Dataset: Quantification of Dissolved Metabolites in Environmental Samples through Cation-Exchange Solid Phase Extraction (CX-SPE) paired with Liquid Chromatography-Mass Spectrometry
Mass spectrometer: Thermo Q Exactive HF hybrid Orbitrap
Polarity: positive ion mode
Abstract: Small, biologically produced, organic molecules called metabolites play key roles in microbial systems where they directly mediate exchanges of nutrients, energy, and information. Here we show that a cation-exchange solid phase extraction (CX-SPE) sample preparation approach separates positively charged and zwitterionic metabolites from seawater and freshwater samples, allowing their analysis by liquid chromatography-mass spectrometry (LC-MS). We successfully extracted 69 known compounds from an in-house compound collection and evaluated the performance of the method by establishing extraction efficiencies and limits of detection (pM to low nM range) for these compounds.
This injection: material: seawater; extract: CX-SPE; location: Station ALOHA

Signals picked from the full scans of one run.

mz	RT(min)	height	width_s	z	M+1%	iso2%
384.296	1.58	2.1e5	12	-	-	-
273.148	1.58	2.1e5	10	-	-	-
416.175	1.58	1.8e5	6	-	-	-
318.170	1.58	1.8e5	31	-	-	-
289.143	1.58	1.8e5	15	-	-	-
287.164	1.58	1.7e5	13	-	-	-
217.122	1.60	2.3e5	12	-	-	-
264.196	1.60	2.1e5	15	-	-	-
285.149	1.60	1.8e5	14	-	-	-
309.227	1.61	8.8e5	11	1	14	-
233.154	1.61	7.0e5	12	1	15	9
286.180	1.61	5.9e5	12	1	16	-
206.154	1.61	4.6e5	12	-	-	-
247.133	1.61	3.4e5	10	1	18	-
326.254	1.61	3.2e5	11	1	20	-
276.196	1.61	3.2e5	30	1	21	-
239.111	1.61	2.8e5	9	-	-	-
269.117	1.61	2.6e5	13	-	-	-
259.133	1.61	2.4e5	12	-	-	-
250.180	1.61	2.4e5	18	-	-	-
275.128	1.61	2.2e5	11	-	-	-
297.163	1.61	2.0e5	13	-	-	-
163.075	1.61	2.0e5	11	-	-	-
308.222	1.61	1.9e5	18	-	-	-
278.175	1.61	1.8e5	26	-	-	-
298.144	1.61	1.8e5	17	-	-	-
271.133	1.61	1.7e5	11	-	-	-
199.181	1.63	9.5e5	12	1	13	-
183.078	1.63	5.0e5	7	-	-	-
313.142	1.63	3.4e5	12	-	-	-
98.985	1.63	2.7e5	7	-	-	-
205.086	1.63	2.2e5	6	-	-	-
249.112	1.64	2.0e5	9	-	-	-
219.138	1.66	3.2e5	13	-	-	-
302.175	1.66	2.6e5	14	-	-	-
251.107	1.66	2.5e5	12	-	-	-
217.107	1.66	2.4e5	9	-	-	-
371.195	1.66	1.8e5	12	-	-	-
158.154	1.66	1.8e5	11	-	-	-
274.144	1.66	1.8e5	16	-	-	-
207.159	1.67	2.7e5	9	-	-	-
264.069	1.70	6.0e6	6	1	13	5
251.185	1.70	1.0e6	9	1	14	-
224.201	1.70	7.3e5	15	1	11	-
205.122	1.70	5.0e5	10	1	15	-
322.122	1.70	4.2e5	5	1	18	-
225.095	1.70	3.0e5	11	-	-	-
280.191	1.70	2.4e5	21	1	29	-
181.122	1.70	2.2e5	12	-	-	-
163.133	1.72	1.2e7	6	1	9	1
180.159	1.72	2.0e6	6	1	8	-
107.071	1.72	1.6e6	6	1	4	-
210.185	1.72	1.5e6	12	1	14	-
191.107	1.72	7.6e5	9	1	12	-
89.060	1.72	7.1e5	7	-	-	-
240.196	1.72	7.0e5	14	1	14	-
144.138	1.72	5.8e5	8	-	-	-
167.107	1.72	3.7e5	9	-	-	-
228.196	1.72	3.6e5	21	-	-	-
222.149	1.72	3.3e5	27	-	-	-
130.086	1.72	3.0e5	7	-	-	-
197.100	1.72	2.9e5	10	-	-	-
248.165	1.72	2.7e5	20	-	-	-
142.123	1.72	2.7e5	18	-	-	-
208.191	1.72	2.6e5	7	-	-	-
294.207	1.72	2.2e5	21	-	-	-
520.333	1.73	3.0e5	15	-	-	-
227.183	1.73	2.6e5	12	-	-	-
234.149	1.73	2.6e5	20	-	-	-
342.080	1.73	2.4e5	8	-	-	-
211.079	1.73	2.3e5	8	-	-	-
173.165	1.73	2.2e5	9	-	-	-
266.175	1.73	2.2e5	20	-	-	-
232.170	1.73	1.9e5	14	-	-	-
230.175	1.73	1.8e5	8	-	-	-
203.107	1.73	1.8e5	17	-	-	-
264.160	1.73	1.7e5	29	-	-	-
253.086	1.75	1.7e5	11	-	-	-
73.065	1.77	4.2e5	9	-	-	-
171.149	1.78	5.0e6	10	1	9	-
226.180	1.78	1.6e6	12	-	-	-
149.117	1.78	3.4e5	7	-	-	-
244.191	1.78	3.2e5	16	-	-	-
250.144	1.78	2.1e5	22	-	-	-
196.170	1.80	8.6e6	12	1	13	1
432.281	1.80	8.9e5	11	1	21	-
198.185	1.80	8.0e5	13	1	12	-
214.180	1.80	7.8e5	14	1	14	-
212.165	1.80	7.0e5	14	1	13	-
476.307	1.80	6.0e5	13	1	20	-
153.091	1.80	4.3e5	9	-	-	-
194.118	1.80	4.2e5	28	-	-	-
208.133	1.80	4.2e5	18	1	19	-
254.223	1.80	3.8e5	11	-	-	-
209.100	1.80	3.3e5	12	-	-	-
163.112	1.80	3.1e5	11	-	-	-
238.180	1.80	2.7e5	14	-	-	-
229.203	1.80	2.6e5	8	-	-	-
220.133	1.80	1.9e5	17	-	-	-
201.168	1.80	1.7e5	13	-	-	-
184.170	1.84	1.5e7	11	1	12	1
200.165	1.84	1.3e6	13	-	-	-
194.154	1.84	7.9e5	12	1	12	-
161.060	1.84	6.0e5	8	1	12	-
193.144	1.84	4.6e5	7	-	-	-
187.075	1.84	3.7e5	9	-	-	-
195.084	1.84	2.3e5	9	-	-	-
168.066	1.84	1.8e5	7	-	-	-
182.154	1.86	9.8e6	10	1	12	-
139.075	1.86	1.6e6	7	1	9	-
388.254	1.86	1.5e6	9	1	19	-
204.138	1.86	4.4e5	11	-	-	-
215.053	1.86	3.8e5	9	-	-	-
224.165	1.86	2.4e5	18	-	-	-
176.107	1.86	2.1e5	20	-	-	-
238.201	1.86	2.0e5	7	-	-	-
186.149	1.88	1.8e6	9	1	12	-
135.081	1.88	1.1e6	9	1	9	-
149.096	1.88	1.1e6	9	1	10	-
135.102	1.88	8.9e5	6	-	-	-
206.118	1.88	4.3e5	11	-	-	-
155.053	1.88	3.1e5	7	-	-	-
344.228	1.89	2.3e6	7	1	16	3
198.149	1.89	6.8e5	12	1	13	-
195.124	1.89	3.1e5	7	-	-	-
327.201	1.89	2.9e5	7	-	-	-
190.123	1.89	2.6e5	16	-	-	-
156.138	1.89	2.3e5	20	-	-	-
165.113	1.89	1.9e5	7	-	-	-
180.138	1.91	1.7e6	11	1	12	-
302.196	1.91	4.1e5	7	-	-	-
93.041	1.91	1.7e5	579	-	-	-
173.060	1.92	3.1e6	8	1	12	-
168.138	1.92	1.5e6	10	1	11	-
210.149	1.92	4.6e5	16	-	-	-
188.107	1.92	3.2e5	11	-	-	-
170.154	1.94	2.3e5	12	-	-	-
300.202	1.95	2.1e6	8	1	14	-
283.175	1.95	1.1e6	8	1	13	-
166.086	1.95	6.0e5	7	1	11	-
125.060	1.95	1.9e5	6	-	-	-
121.065	1.97	4.6e5	6	-	-	-
154.123	1.98	2.8e5	19	-	-	-
184.133	2.00	3.3e6	10	1	11	-
148.076	2.00	4.9e5	8	1	10	-
316.064	2.00	2.1e5	10	-	-	-
154.050	2.00	1.9e5	10	-	-	-
166.123	2.03	2.6e6	10	1	11	-
317.128	2.03	2.0e6	7	1	14	5
226.090	2.03	5.2e5	9	1	14	-
244.986	2.03	2.9e5	7	-	-	-
239.149	2.05	4.5e6	7	1	11	3
256.176	2.05	1.5e6	7	1	11	-
284.207	2.05	3.3e5	7	1	14	-
286.012	2.05	1.7e5	7	-	-	-
428.276	2.06	3.3e5	32	1	22	-
100.076	2.08	2.2e6	7	1	5	-
498.402	2.08	5.8e5	14	1	32	-
172.133	2.08	3.9e5	18	-	-	-
470.371	2.08	3.5e5	14	1	27	-
273.058	2.08	2.7e5	7	-	-	-
178.123	2.08	1.9e5	131	-	-	-
453.344	2.09	5.6e6	14	1	26	4
140.107	2.09	3.8e6	7	1	9	-
117.103	2.09	7.2e5	7	-	-	-
511.397	2.09	5.4e5	13	1	34	-
174.092	2.11	2.5e5	10	-	-	-
127.021	2.11	1.9e5	7	-	-	-
126.092	2.13	1.0e6	7	1	9	-
112.076	2.13	3.0e5	10	-	-	-
139.087	2.13	1.7e5	15	-	-	-
114.092	2.14	8.5e6	6	1	7	-
160.076	2.14	3.8e6	12	1	11	-
162.091	2.14	4.3e5	8	1	9	-
195.123	2.16	5.4e6	5	1	8	-
152.107	2.16	2.4e6	8	1	9	-
212.149	2.16	7.0e5	5	-	-	-
194.064	2.16	6.4e5	9	1	12	-
240.181	2.16	5.5e5	5	1	11	-
103.087	2.16	4.5e5	5	-	-	-
164.107	2.16	3.3e5	10	-	-	-
402.234	2.16	1.8e5	7	-	-	-
303.112	2.17	8.2e5	6	1	13	-
230.970	2.17	1.8e5	6	-	-	-
135.097	2.19	1.7e5	10	-	-	-
128.107	2.20	1.9e5	15	-	-	-
180.066	2.22	2.1e5	7	-	-	-
257.027	2.22	1.7e5	6	-	-	-
138.091	2.23	1.8e6	9	1	9	-
227.175	2.25	1.8e7	6	1	12	1
285.229	2.25	6.2e6	7	1	15	1
124.076	2.25	9.8e5	6	1	8	-
158.118	2.25	5.9e5	7	-	-	-
100.113	2.25	5.5e5	7	-	-	-
272.233	2.25	5.2e5	5	1	13	-
358.207	2.25	3.7e5	5	-	-	-
202.086	2.25	3.6e5	6	-	-	-
239.139	2.25	3.2e5	6	-	-	-
209.165	2.25	2.7e5	6	-	-	-
232.097	2.25	2.5e5	5	-	-	-
208.097	2.25	2.4e5	9	-	-	-
188.071	2.25	2.4e5	7	-	-	-
166.086	2.26	6.4e6	4	1	9	-
152.071	2.26	3.2e6	5	1	8	-
151.097	2.26	2.3e6	4	1	7	-
174.113	2.26	1.1e6	4	-	-	-
168.123	2.26	9.0e5	4	-	-	-
180.102	2.26	8.8e5	5	-	-	-
314.181	2.26	5.9e5	3	-	-	-
246.113	2.26	5.7e5	4	-	-	-
273.181	2.26	4.8e5	3	-	-	-
196.154	2.26	4.7e5	4	-	-	-
331.234	2.26	4.7e5	3	-	-	-
228.123	2.26	4.5e5	5	-	-	-
421.093	2.26	4.1e5	7	1	29	-
345.250	2.26	3.8e5	4	-	-	-
287.197	2.26	3.7e5	4	-	-	-
170.118	2.26	3.6e5	19	-	-	-
224.128	2.26	3.4e5	6	1	18	-
110.060	2.26	3.3e5	7	-	-	-
156.102	2.26	3.1e5	8	-	-	-
196.097	2.26	3.0e5	5	-	-	-
125.071	2.26	3.0e5	27	-	-	-
186.113	2.26	2.8e5	5	-	-	-
199.108	2.26	2.8e5	6	-	-	-
168.102	2.26	2.8e5	5	-	-	-
210.113	2.26	2.6e5	6	-	-	-
220.097	2.26	2.6e5	5	-	-	-
140.034	2.26	2.6e5	4	-	-	-
194.081	2.26	2.5e5	4	-	-	-
211.144	2.26	2.4e5	5	-	-	-
240.123	2.26	2.4e5	5	-	-	-
202.144	2.26	2.3e5	4	-	-	-
89.060	2.26	2.3e5	4	-	-	-
182.118	2.26	2.2e5	7	-	-	-
222.113	2.26	2.1e5	8	-	-	-
200.128	2.26	2.0e5	6	-	-	-
214.144	2.26	2.0e5	6	-	-	-
252.123	2.26	1.9e5	7	-	-	-
282.170	2.26	1.9e5	6	-	-	-
226.144	2.26	1.8e5	7	-	-	-
292.154	2.26	1.8e5	5	-	-	-
154.086	2.26	1.8e5	7	-	-	-
266.139	2.26	1.7e5	6	-	-	-
98.061	2.26	1.7e5	5	-	-	-
124.087	2.28	2.7e6	6	1	6	2
100.076	2.28	2.6e6	6	1	4	-
125.082	2.28	8.8e5	7	1	6	10
144.102	2.28	6.2e5	6	-	-	-
174.055	2.28	4.8e5	5	-	-	-
439.121	2.28	4.3e5	6	1	28	-
456.148	2.28	4.1e5	6	1	30	-
372.250	2.28	2.7e5	4	-	-	-
421.110	2.28	2.6e5	5	-	-	-
197.129	2.28	1.9e5	5	-	-	-
187.108	2.28	1.8e5	8	-	-	-
98.072	2.30	4.4e5	6	-	-	-
171.113	2.31	2.0e6	569	-	-	-
138.055	2.31	6.0e5	9	1	8	-
104.071	2.31	3.6e5	83	-	-	-
110.072	2.31	2.8e5	35	-	-	-
188.128	2.31	2.2e5	9	-	-	-
253.128	2.31	2.2e5	6	-	-	-
95.061	2.33	3.7e6	107	-	-	-
225.207	2.33	1.8e5	60	-	-	-
60.058	2.36	2.9e5	148	-	-	-
96.064	2.38	2.0e5	24	-	-	-
257.153	2.38	1.9e5	118	-	-	-
445.165	2.42	7.5e5	34	1	17	-
172.076	2.47	1.1e6	29	-	-	-
96.045	2.53	2.8e5	14	-	-	-
91.030	2.59	2.8e5	16	-	-	-
88.076	2.61	2.9e5	5	-	-	-
89.072	2.61	1.8e5	22	-	-	-
202.180	2.64	3.6e5	23	1	14	-
125.082	2.67	2.9e5	6	-	-	-
102.092	2.69	3.2e5	338	-	-	-
88.076	2.70	3.1e5	12	-	-	-
340.083	2.77	1.7e5	718	-	-	-
309.041	2.78	2.0e6	327	1	5	-
354.099	2.78	3.5e5	203	-	-	-
382.130	2.78	2.2e5	199	-	-	-
296.046	2.86	6.6e5	263	1	5	-
456.027	2.86	1.8e5	25	-	-	-
429.016	2.88	4.2e5	27	-	-	-
411.989	2.88	4.0e5	21	1	8	51
162.009	2.88	2.7e5	20	-	-	-
431.014	2.88	1.9e5	20	-	-	-
353.936	2.88	1.9e5	16	-	-	-
97.040	2.90	2.8e5	14	-	-	-
144.982	2.91	9.9e5	21	1	4	44
258.087	2.93	3.1e5	8	-	-	-
88.076	2.99	3.4e5	14	-	-	-
104.071	3.07	3.1e5	59	-	-	-
125.082	3.13	4.1e5	40	-	-	-
130.086	3.13	3.6e5	35	1	9	-
139.050	3.16	3.6e5	40	-	-	-
121.040	3.21	4.8e5	39	-	-	-
239.176	3.22	5.9e5	34	-	-	-
91.030	3.30	2.8e5	49	-	-	-
274.274	3.47	1.8e5	444	-	-	-
150.113	3.49	3.1e5	16	-	-	-
255.112	3.54	1.8e5	10	-	-	-
74.061	3.60	2.9e5	14	-	-	-
171.084	3.68	2.4e6	18	1	7	-
153.074	3.68	1.6e6	18	1	8	-
104.071	3.71	3.0e5	17	-	-	-
124.040	3.74	2.0e5	45	-	-	-
176.001	3.76	6.7e5	6	1	6	-
98.061	3.83	2.5e5	9	-	-	-
75.056	3.90	2.9e5	236	-	-	-
150.113	3.91	3.0e6	6	1	5	-
111.092	3.91	4.2e5	7	-	-	-
132.102	3.91	2.4e5	6	-	-	-
98.061	3.93	2.9e5	12	1	7	-
116.071	3.94	5.6e6	19	1	6	-
104.071	4.10	3.0e5	24	-	-	-
60.058	4.15	2.3e5	25	-	-	-
75.056	4.18	2.6e5	135	-	-	-
100.076	4.26	2.7e5	154	1	6	-
110.060	4.26	2.1e5	30	-	-	-
88.076	4.27	5.4e5	18	1	6	-
60.045	4.41	4.0e5	59	-	-	-
85.077	4.51	3.9e5	4	-	-	-
112.062	4.69	1.7e5	14	-	-	-
383.153	4.71	3.0e5	35	-	-	-
125.082	4.73	4.1e5	139	-	-	-
88.076	4.73	2.4e5	4	-	-	-
367.094	4.76	8.6e6	933	-	-	-
104.071	4.77	3.1e5	32	-	-	-
273.089	4.94	2.0e5	29	-	-	-
97.048	5.08	2.1e5	17	-	-	-
136.062	5.11	1.9e5	19	-	-	-
96.045	5.13	3.8e6	17	-	-	-
60.058	5.15	2.8e5	87	-	-	-
117.114	5.24	8.8e5	19	-	-	-
180.109	5.24	6.2e5	19	1	5	-
250.988	5.25	1.8e6	331	-	-	-
107.967	5.25	3.7e5	19	-	-	-
319.055	5.25	3.3e5	21	1	7	-
257.153	5.25	2.7e5	18	1	10	8
85.077	5.31	2.6e5	4	-	-	-
166.086	5.31	2.6e5	14	1	9	-
120.081	5.33	2.4e5	14	1	9	-
174.137	5.42	2.2e5	17	-	-	-
104.071	5.44	3.1e5	59	-	-	-
116.107	5.44	1.7e5	22	-	-	-
136.994	5.60	3.3e5	29	-	-	-
143.083	5.75	8.6e5	6	-	-	-
368.099	5.75	5.3e5	638	-	-	-
444.380	5.80	1.7e5	383	-	-	-
92.037	5.88	2.8e6	718	-	-	-
143.083	5.94	2.3e6	12	-	-	-
98.091	6.05	6.3e5	25	-	-	-
400.244	6.05	2.0e5	459	-	-	-
97.084	6.06	2.0e6	26	1	7	-
143.078	6.08	5.5e5	24	-	-	-
141.074	6.09	1.1e8	26	-	-	-
142.080	6.09	3.0e7	23	1	8	-
199.127	6.09	1.1e7	25	-	-	-
138.055	6.09	4.5e6	25	1	7	-
200.134	6.09	3.1e6	25	1	11	-
140.068	6.09	3.8e5	27	-	-	-
196.108	6.09	3.8e5	24	1	13	-
441.271	6.09	2.0e5	410	-	-	-
383.218	6.11	3.6e5	276	1	24	-
144.084	6.14	1.7e5	23	-	-	-
91.030	6.16	3.0e5	310	-	-	-
125.082	6.39	4.0e5	75	-	-	-
225.033	6.39	2.1e5	13	1	11	-
61.040	6.41	2.8e5	13	-	-	-
90.092	6.44	6.0e5	107	1	6	-
445.165	6.55	7.7e5	70	1	15	7
75.056	6.62	2.4e5	15	-	-	-
88.076	6.66	2.5e5	291	-	-	-
60.058	6.68	3.0e5	66	-	-	-
110.072	6.69	2.0e5	71	-	-	-
100.076	6.71	2.6e5	20	-	-	-
188.092	6.72	3.7e5	18	1	9	-
213.099	6.80	3.0e6	622	1	10	-
245.981	6.80	2.9e5	13	1	10	-
287.007	6.80	2.1e5	14	1	11	-
318.123	6.82	3.3e5	13	-	-	-
423.183	6.83	7.4e5	226	1	15	-
212.095	6.85	4.1e7	622	-	-	-
159.077	6.85	1.8e5	261	-	-	-
257.153	6.87	1.9e5	21	-	-	-
99.056	6.90	5.0e5	18	1	5	-
137.046	6.90	4.9e5	16	1	6	-
75.056	6.93	3.3e5	206	-	-	-
86.097	6.94	2.2e5	14	-	-	-
132.102	6.96	9.0e5	19	1	7	-
101.071	6.99	5.6e5	4	-	-	-
98.072	6.99	4.3e5	4	-	-	-
125.082	6.99	3.3e5	13	-	-	-
87.092	6.99	1.8e5	4	-	-	-
373.234	7.10	1.9e5	13	1	22	-
144.102	7.11	4.0e5	20	-	-	-
431.287	7.13	2.2e5	12	1	19	-
60.045	7.16	4.9e5	123	-	-	-
